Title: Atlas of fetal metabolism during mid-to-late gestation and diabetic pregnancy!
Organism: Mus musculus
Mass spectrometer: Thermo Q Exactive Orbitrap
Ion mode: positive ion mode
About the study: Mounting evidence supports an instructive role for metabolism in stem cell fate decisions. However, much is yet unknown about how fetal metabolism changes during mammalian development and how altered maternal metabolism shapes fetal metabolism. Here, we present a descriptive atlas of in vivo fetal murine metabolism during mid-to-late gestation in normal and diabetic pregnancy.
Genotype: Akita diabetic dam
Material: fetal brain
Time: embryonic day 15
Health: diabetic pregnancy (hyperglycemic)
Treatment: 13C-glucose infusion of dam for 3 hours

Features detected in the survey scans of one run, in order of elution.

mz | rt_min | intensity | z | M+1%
256.1168 | 3.38 | 1.1e4 | - | -
122.0598 | 3.38 | 1.1e4 | - | -
220.1081 | 3.44 | 1.2e5 | - | -
190.0491 | 3.44 | 2.9e4 | - | -
434.0366 | 3.44 | 2.2e4 | - | -
221.1145 | 3.49 | 5.6e4 | - | -
245.0942 | 3.49 | 4.6e4 | - | -
178.0526 | 3.49 | 4.3e4 | - | -
479.1899 | 3.49 | 3.5e4 | - | -
390.2216 | 3.49 | 3.4e4 | - | -
277.1826 | 3.49 | 1.8e4 | - | -
206.0660 | 3.49 | 1.7e4 | - | -
99.0554 | 3.49 | 1.3e4 | - | -
231.1231 | 3.49 | 1.2e4 | - | -
114.0548 | 3.54 | 2.0e5 | - | -
220.1504 | 3.54 | 1.1e5 | - | -
184.0961 | 3.54 | 9.7e4 | - | -
182.0554 | 3.54 | 6.2e4 | - | -
342.2005 | 3.54 | 4.2e4 | - | -
276.1945 | 3.54 | 4.2e4 | - | -
220.1314 | 3.54 | 3.6e4 | - | -
220.0864 | 3.54 | 2.9e4 | - | -
220.0918 | 3.54 | 2.6e4 | - | -
203.1100 | 3.54 | 2.6e4 | - | -
257.1117 | 3.54 | 2.6e4 | - | -
218.0842 | 3.54 | 2.2e4 | - | -
156.0648 | 3.54 | 1.9e4 | - | -
175.1071 | 3.54 | 1.8e4 | - | -
231.1424 | 3.54 | 1.7e4 | - | -
314.0900 | 3.54 | 1.6e4 | - | -
427.1531 | 3.54 | 1.5e4 | - | -
391.9586 | 3.54 | 1.3e4 | - | -
132.0816 | 3.54 | 1.2e4 | - | -
245.1484 | 3.59 | 1.3e5 | 1 | 11
256.1643 | 3.59 | 1.1e5 | - | -
90.0552 | 3.59 | 9.5e4 | - | -
242.1118 | 3.59 | 8.8e4 | - | -
212.1258 | 3.59 | 8.7e4 | - | -
212.0141 | 3.59 | 8.5e4 | - | -
139.0496 | 3.59 | 7.0e4 | - | -
182.0474 | 3.59 | 4.8e4 | - | -
234.9813 | 3.59 | 3.5e4 | - | -
207.1235 | 3.59 | 3.2e4 | - | -
214.0678 | 3.59 | 2.9e4 | - | -
135.0751 | 3.59 | 2.4e4 | - | -
346.1593 | 3.59 | 1.7e4 | - | -
169.1329 | 3.59 | 1.6e4 | - | -
311.1255 | 3.59 | 1.4e4 | - | -
143.0697 | 3.59 | 1.3e4 | - | -
226.0674 | 3.59 | 9.9e3 | - | -
146.0806 | 3.65 | 2.2e5 | 1 | 10
171.0757 | 3.65 | 9.2e4 | - | -
190.0137 | 3.65 | 6.8e4 | - | -
185.0585 | 3.65 | 6.4e4 | - | -
200.0911 | 3.65 | 5.0e4 | - | -
401.1003 | 3.65 | 4.5e4 | - | -
220.2011 | 3.65 | 4.4e4 | - | -
169.0853 | 3.65 | 4.1e4 | - | -
423.0821 | 3.65 | 3.1e4 | - | -
195.0959 | 3.65 | 3.0e4 | - | -
220.1379 | 3.65 | 2.4e4 | - | -
365.2051 | 3.65 | 2.1e4 | - | -
334.1574 | 3.65 | 2.0e4 | - | -
139.0418 | 3.65 | 1.8e4 | - | -
170.0385 | 3.65 | 1.8e4 | - | -
469.1940 | 3.65 | 1.5e4 | - | -
246.0965 | 3.65 | 1.4e4 | - | -
176.0699 | 3.65 | 1.4e4 | - | -
415.2092 | 3.65 | 1.4e4 | - | -
213.0514 | 3.65 | 1.4e4 | - | -
290.2674 | 3.65 | 1.4e4 | - | -
328.1373 | 3.70 | 6.7e4 | 1 | 37
218.1015 | 3.70 | 6.6e4 | - | -
186.0753 | 3.70 | 6.5e4 | - | -
211.9955 | 3.70 | 5.4e4 | - | -
126.0216 | 3.70 | 5.2e4 | - | -
166.1059 | 3.70 | 4.1e4 | - | -
258.1688 | 3.70 | 4.0e4 | - | -
137.0580 | 3.70 | 2.0e4 | - | -
227.9694 | 3.70 | 1.6e4 | - | -
355.1705 | 3.70 | 1.3e4 | - | -
270.1800 | 3.70 | 1.2e4 | - | -
144.0650 | 3.76 | 1.8e5 | - | -
215.1382 | 3.76 | 9.2e4 | 1 | 11
126.0659 | 3.76 | 4.1e4 | - | -
158.0957 | 3.76 | 2.0e4 | - | -
246.1438 | 3.76 | 1.8e4 | - | -
414.1246 | 3.76 | 1.5e4 | - | -
192.0681 | 3.81 | 1.7e5 | - | -
333.1751 | 3.81 | 8.9e4 | - | -
146.1170 | 3.81 | 5.6e4 | - | -
114.0328 | 3.81 | 5.2e4 | - | -
210.1330 | 3.81 | 4.5e4 | - | -
114.0982 | 3.81 | 3.9e4 | - | -
114.0618 | 3.81 | 3.8e4 | - | -
302.3037 | 3.81 | 3.8e4 | - | -
128.0703 | 3.81 | 2.8e4 | - | -
271.0913 | 3.81 | 2.1e4 | - | -
198.0424 | 3.81 | 2.0e4 | - | -
206.0474 | 3.81 | 1.5e4 | - | -
205.1176 | 3.81 | 1.4e4 | - | -
350.1190 | 3.81 | 1.1e4 | - | -
84.0810 | 3.81 | 1.1e4 | - | -
141.0653 | 3.86 | 1.6e5 | - | -
325.1522 | 3.86 | 1.1e5 | 1 | 12
115.0631 | 3.86 | 7.2e4 | - | -
227.1239 | 3.86 | 5.5e4 | - | -
136.0477 | 3.86 | 3.7e4 | - | -
115.0864 | 3.86 | 3.6e4 | - | -
220.0789 | 3.86 | 3.1e4 | - | -
300.2882 | 3.86 | 2.1e4 | - | -
371.1655 | 3.86 | 2.1e4 | - | -
252.0888 | 3.86 | 2.0e4 | - | -
124.0390 | 3.86 | 1.8e4 | - | -
230.1569 | 3.86 | 1.7e4 | - | -
254.1223 | 3.86 | 1.7e4 | - | -
385.1950 | 3.91 | 1.1e5 | 1 | 20
166.0914 | 3.91 | 7.8e4 | - | -
114.0794 | 3.91 | 7.3e4 | - | -
103.0541 | 3.91 | 7.1e4 | - | -
166.0952 | 3.91 | 5.8e4 | - | -
166.0560 | 3.91 | 5.5e4 | - | -
212.1154 | 3.91 | 4.5e4 | - | -
228.2675 | 3.91 | 4.4e4 | - | -
355.0917 | 3.91 | 4.3e4 | - | -
152.0561 | 3.91 | 3.3e4 | - | -
212.0776 | 3.91 | 2.6e4 | - | -
114.0744 | 3.91 | 2.3e4 | - | -
332.1838 | 3.91 | 2.1e4 | - | -
149.0802 | 3.91 | 2.0e4 | - | -
114.0495 | 3.91 | 2.0e4 | - | -
158.1386 | 3.91 | 1.8e4 | - | -
276.1427 | 3.91 | 1.6e4 | - | -
171.0992 | 3.91 | 1.5e4 | - | -
192.1668 | 3.91 | 1.5e4 | - | -
225.1222 | 3.91 | 1.4e4 | - | -
624.2076 | 3.91 | 1.2e4 | - | -
331.1634 | 3.97 | 1.2e5 | 1 | 31
181.0520 | 3.97 | 7.8e4 | - | -
300.1732 | 3.97 | 7.2e4 | - | -
149.0592 | 3.97 | 6.8e4 | - | -
152.0370 | 3.97 | 6.0e4 | - | -
114.0344 | 3.97 | 5.0e4 | - | -
326.1442 | 3.97 | 4.5e4 | - | -
180.0319 | 3.97 | 4.3e4 | - | -
212.0704 | 3.97 | 4.1e4 | - | -
316.1353 | 3.97 | 3.6e4 | - | -
336.1906 | 3.97 | 3.5e4 | - | -
333.1096 | 3.97 | 3.4e4 | - | -
120.0948 | 3.97 | 2.9e4 | - | -
352.1220 | 3.97 | 2.9e4 | - | -
212.1358 | 3.97 | 2.9e4 | - | -
207.1122 | 3.97 | 2.8e4 | - | -
297.1636 | 3.97 | 2.8e4 | - | -
208.0632 | 3.97 | 2.6e4 | - | -
357.1635 | 3.97 | 2.0e4 | - | -
253.0920 | 3.97 | 1.9e4 | - | -
114.0580 | 3.97 | 1.9e4 | - | -
91.0537 | 3.97 | 1.9e4 | - | -
383.1792 | 3.97 | 1.8e4 | - | -
297.1433 | 3.97 | 1.7e4 | - | -
346.1301 | 3.97 | 1.6e4 | - | -
137.1320 | 3.97 | 1.5e4 | - | -
171.1196 | 3.97 | 1.1e4 | - | -
166.0642 | 4.02 | 1.9e5 | - | -
166.0799 | 4.02 | 1.6e5 | - | -
229.1536 | 4.02 | 1.6e5 | - | -
228.2312 | 4.02 | 1.6e5 | 1 | 18
166.0782 | 4.02 | 1.5e5 | - | -
404.2160 | 4.02 | 1.3e5 | 1 | 29
212.0858 | 4.02 | 9.7e4 | - | -
167.0829 | 4.02 | 9.6e4 | - | -
413.1217 | 4.02 | 8.3e4 | - | -
210.0495 | 4.02 | 6.7e4 | - | -
114.0806 | 4.02 | 6.0e4 | - | -
188.0673 | 4.02 | 4.9e4 | - | -
190.0856 | 4.02 | 4.7e4 | - | -
118.0649 | 4.02 | 4.5e4 | - | -
166.0971 | 4.02 | 4.4e4 | - | -
131.0488 | 4.02 | 4.4e4 | - | -
184.1171 | 4.02 | 4.1e4 | - | -
166.0761 | 4.02 | 3.7e4 | - | -
472.1790 | 4.02 | 3.3e4 | - | -
166.1154 | 4.02 | 3.2e4 | - | -
401.2457 | 4.02 | 2.8e4 | - | -
138.0544 | 4.02 | 2.5e4 | - | -
244.0623 | 4.02 | 2.5e4 | - | -
107.0490 | 4.02 | 2.1e4 | - | -
339.1392 | 4.02 | 1.7e4 | - | -
288.1538 | 4.02 | 1.7e4 | - | -
374.1037 | 4.02 | 1.4e4 | - | -
317.1527 | 4.02 | 1.3e4 | - | -
421.1355 | 4.02 | 1.2e4 | - | -
166.1420 | 4.08 | 2.0e5 | 1 | 10
166.0608 | 4.08 | 1.6e5 | - | -
212.1762 | 4.08 | 8.3e4 | - | -
212.0742 | 4.08 | 4.5e4 | - | -
235.1166 | 4.08 | 3.0e4 | - | -
380.1896 | 4.08 | 2.8e4 | - | -
329.0827 | 4.08 | 2.2e4 | - | -
302.1583 | 4.08 | 2.2e4 | - | -
167.0364 | 4.08 | 2.1e4 | - | -
548.2937 | 4.08 | 2.1e4 | - | -
148.1327 | 4.08 | 2.0e4 | - | -
437.1673 | 4.08 | 1.8e4 | - | -
332.1434 | 4.08 | 1.7e4 | - | -
262.1918 | 4.08 | 1.7e4 | - | -
212.0583 | 4.13 | 1.0e5 | - | -
120.0654 | 4.13 | 9.1e4 | - | -
166.0274 | 4.13 | 9.0e4 | - | -
227.1379 | 4.13 | 5.9e4 | - | -
362.0840 | 4.13 | 2.5e4 | - | -
236.1117 | 4.13 | 2.3e4 | - | -
208.1171 | 4.13 | 1.9e4 | - | -
113.0345 | 4.13 | 1.9e4 | - | -
183.0678 | 4.13 | 1.6e4 | - | -
298.1655 | 4.13 | 1.4e4 | - | -
119.0701 | 4.19 | 7.8e4 | - | -
212.0105 | 4.19 | 6.8e4 | - | -
252.1237 | 4.19 | 6.1e4 | - | -
258.0799 | 4.19 | 5.6e4 | - | -
330.0580 | 4.19 | 3.7e4 | - | -
159.0620 | 4.19 | 3.6e4 | - | -
139.0973 | 4.19 | 3.6e4 | - | -
189.0725 | 4.19 | 3.0e4 | - | -
164.0369 | 4.19 | 2.9e4 | - | -
478.1441 | 4.19 | 2.1e4 | - | -
150.0756 | 4.19 | 2.0e4 | - | -
245.0757 | 4.19 | 1.8e4 | - | -
101.0598 | 4.19 | 1.8e4 | - | -
104.0424 | 4.19 | 1.4e4 | - | -
122.0808 | 4.19 | 1.4e4 | - | -
212.0836 | 4.24 | 1.1e5 | - | -
158.0806 | 4.24 | 1.0e5 | - | -
176.0910 | 4.24 | 6.3e4 | - | -
242.1568 | 4.24 | 5.4e4 | - | -
250.1035 | 4.24 | 5.3e4 | - | -
231.1069 | 4.24 | 3.6e4 | - | -
208.0977 | 4.24 | 3.4e4 | - | -
247.0911 | 4.24 | 3.3e4 | - | -
212.0726 | 4.24 | 2.8e4 | - | -
194.0474 | 4.24 | 2.3e4 | - | -
480.1598 | 4.24 | 2.1e4 | - | -
104.0822 | 4.24 | 1.6e4 | - | -
257.1676 | 4.24 | 1.4e4 | - | -
212.1279 | 4.29 | 1.4e5 | - | -
148.0961 | 4.29 | 8.1e4 | - | -
137.0262 | 4.29 | 6.5e4 | - | -
601.3311 | 4.29 | 4.3e4 | - | -
254.1392 | 4.29 | 4.1e4 | - | -
137.0879 | 4.29 | 3.4e4 | - | -
232.1282 | 4.29 | 2.7e4 | - | -
144.0806 | 4.29 | 2.6e4 | - | -
384.1745 | 4.29 | 2.1e4 | - | -
212.1047 | 4.34 | 1.0e5 | - | -
138.0424 | 4.34 | 8.8e4 | - | -
213.0934 | 4.34 | 8.1e4 | - | -
268.1739 | 4.34 | 4.8e4 | - | -
200.1274 | 4.34 | 4.7e4 | - | -
118.0497 | 4.34 | 4.3e4 | - | -
253.1280 | 4.34 | 3.7e4 | - | -
212.1108 | 4.34 | 3.4e4 | - | -
324.1272 | 4.34 | 3.2e4 | - | -
233.1121 | 4.34 | 3.1e4 | - | -
438.1945 | 4.34 | 2.8e4 | - | -
154.0717 | 4.34 | 2.7e4 | - | -
201.1227 | 4.34 | 2.2e4 | - | -
325.1420 | 4.34 | 1.9e4 | - | -
132.1412 | 4.40 | 2.0e5 | - | -
222.1066 | 4.40 | 1.7e5 | - | -
200.2366 | 4.40 | 1.3e5 | 1 | 17
132.0973 | 4.40 | 1.1e5 | - | -
168.0761 | 4.40 | 1.1e5 | - | -
85.0276 | 4.40 | 1.0e5 | - | -
267.1325 | 4.40 | 7.7e4 | - | -
132.1081 | 4.40 | 7.7e4 | - | -
132.1124 | 4.40 | 6.5e4 | - | -
137.0286 | 4.40 | 5.8e4 | - | -
132.0915 | 4.40 | 5.4e4 | - | -
129.1020 | 4.40 | 5.3e4 | - | -
307.1496 | 4.40 | 4.9e4 | - | -
136.0751 | 4.40 | 3.9e4 | - | -
350.1426 | 4.40 | 3.5e4 | - | -
161.0914 | 4.40 | 3.3e4 | - | -
353.2000 | 4.40 | 3.3e4 | - | -
269.0730 | 4.40 | 3.2e4 | - | -
212.0530 | 4.40 | 2.8e4 | - | -
178.0854 | 4.40 | 2.6e4 | - | -
160.0304 | 4.40 | 2.6e4 | - | -
210.0780 | 4.40 | 2.6e4 | - | -
255.1329 | 4.40 | 2.3e4 | - | -
394.1872 | 4.40 | 1.7e4 | - | -
172.1092 | 4.40 | 1.6e4 | - | -
130.0495 | 4.45 | 1.9e5 | - | -
205.1199 | 4.45 | 1.9e5 | - | -
350.1903 | 4.45 | 1.6e5 | 1 | 22
231.0730 | 4.45 | 1.2e5 | - | -
198.0865 | 4.45 | 1.1e5 | - | -
192.0645 | 4.45 | 7.7e4 | - | -
165.0856 | 4.45 | 7.2e4 | - | -
173.1277 | 4.45 | 5.4e4 | - | -
144.1203 | 4.45 | 5.3e4 | - | -
144.0955 | 4.45 | 3.8e4 | - | -
176.0651 | 4.45 | 3.6e4 | - | -
317.0631 | 4.45 | 2.6e4 | - | -
180.1012 | 4.45 | 2.6e4 | - | -
320.0948 | 4.45 | 1.7e4 | - | -
370.2318 | 4.51 | 1.6e5 | 1 | 27
204.1438 | 4.51 | 1.1e5 | - | -
205.1563 | 4.51 | 9.5e4 | - | -
190.0817 | 4.51 | 9.0e4 | - | -
204.0976 | 4.51 | 7.3e4 | - | -
132.0948 | 4.51 | 7.2e4 | - | -
295.0647 | 4.51 | 6.3e4 | - | -
132.1233 | 4.51 | 6.1e4 | - | -
345.1289 | 4.51 | 5.8e4 | - | -
184.0578 | 4.51 | 5.5e4 | - | -
166.1431 | 4.51 | 4.9e4 | - | -
420.1775 | 4.51 | 4.1e4 | - | -
214.1256 | 4.51 | 4.1e4 | - | -
373.1617 | 4.51 | 3.7e4 | - | -
197.0774 | 4.51 | 3.1e4 | - | -
269.1359 | 4.51 | 2.6e4 | - | -
74.0968 | 4.51 | 2.6e4 | - | -
144.0550 | 4.51 | 2.6e4 | - | -
300.1194 | 4.51 | 2.4e4 | - | -
256.0955 | 4.51 | 2.3e4 | - | -
152.0700 | 4.51 | 2.0e4 | - | -
243.1691 | 4.51 | 1.9e4 | - | -
204.1095 | 4.56 | 2.2e5 | 1 | 25
76.0760 | 4.56 | 1.7e5 | - | -
175.0009 | 4.56 | 1.3e5 | - | -
204.1378 | 4.56 | 1.3e5 | - | -
193.0940 | 4.56 | 1.2e5 | - | -
204.1045 | 4.56 | 1.2e5 | - | -
145.0489 | 4.56 | 1.2e5 | - | -
200.1753 | 4.56 | 1.1e5 | - | -
206.2076 | 4.56 | 8.2e4 | - | -
112.0868 | 4.56 | 6.3e4 | - | -
205.2035 | 4.56 | 6.0e4 | - | -
364.1345 | 4.56 | 5.9e4 | - | -
132.1217 | 4.56 | 5.6e4 | - | -
244.0884 | 4.56 | 5.2e4 | - | -
102.0904 | 4.56 | 4.5e4 | - | -
257.0522 | 4.56 | 3.8e4 | - | -
342.3094 | 4.56 | 3.1e4 | - | -
377.1158 | 4.56 | 3.1e4 | - | -
140.0701 | 4.56 | 2.1e4 | - | -
252.0473 | 4.56 | 1.6e4 | - | -
162.1114 | 4.56 | 1.4e4 | - | -
85.0279 | 4.61 | 2.1e5 | - | -
187.1070 | 4.61 | 1.4e5 | - | -
102.0662 | 4.61 | 1.0e5 | - | -
514.3095 | 4.61 | 6.2e4 | - | -
205.1339 | 4.61 | 5.1e4 | - | -
322.1593 | 4.61 | 4.7e4 | - | -
217.0673 | 4.61 | 4.6e4 | - | -
132.0935 | 4.61 | 3.5e4 | - | -
131.0529 | 4.61 | 2.3e4 | - | -
444.2681 | 4.61 | 1.8e4 | - | -
132.1066 | 4.66 | 1.9e5 | - | -
312.1095 | 4.66 | 9.0e4 | 1 | 31
122.0687 | 4.66 | 7.5e4 | - | -
209.0676 | 4.66 | 5.9e4 | - | -
134.1081 | 4.66 | 5.4e4 | - | -
413.1391 | 4.66 | 4.5e4 | - | -
211.0680 | 4.71 | 2.1e5 | 1 | 17
132.0607 | 4.71 | 2.0e5 | - | -
204.0833 | 4.71 | 1.6e5 | - | -
204.1640 | 4.71 | 1.5e5 | - | -
320.1800 | 4.71 | 1.4e5 | - | -
118.0684 | 4.71 | 1.4e5 | - | -
204.1021 | 4.71 | 1.3e5 | - | -
217.1170 | 4.71 | 9.8e4 | - | -
204.1411 | 4.71 | 9.4e4 | - | -
202.1180 | 4.71 | 9.3e4 | - | -
100.1114 | 4.71 | 5.9e4 | - | -
445.1622 | 4.71 | 5.3e4 | - | -
189.1128 | 4.71 | 3.7e4 | - | -
206.1693 | 4.71 | 3.5e4 | - | -
121.0360 | 4.71 | 2.6e4 | - | -
147.0557 | 4.71 | 1.9e4 | - | -
204.1969 | 4.77 | 1.9e5 | - | -
133.0987 | 4.77 | 1.1e5 | - | -
388.1879 | 4.77 | 5.9e4 | - | -
334.0914 | 4.77 | 4.4e4 | - | -
368.1466 | 4.77 | 4.3e4 | - | -
193.1539 | 4.77 | 4.0e4 | - | -
227.0415 | 4.77 | 3.9e4 | - | -
91.2860 | 4.77 | 2.9e4 | - | -
299.1699 | 4.77 | 1.9e4 | - | -
150.0791 | 4.82 | 1.8e5 | - | -
150.0393 | 4.82 | 1.6e5 | - | -
150.0093 | 4.82 | 1.4e5 | - | -
235.1641 | 4.82 | 1.3e5 | - | -
150.0513 | 4.82 | 1.3e5 | - | -
186.1118 | 4.82 | 1.1e5 | - | -
321.2001 | 4.82 | 8.0e4 | - | -
338.1361 | 4.82 | 7.3e4 | - | -
423.1809 | 4.82 | 5.4e4 | - | -
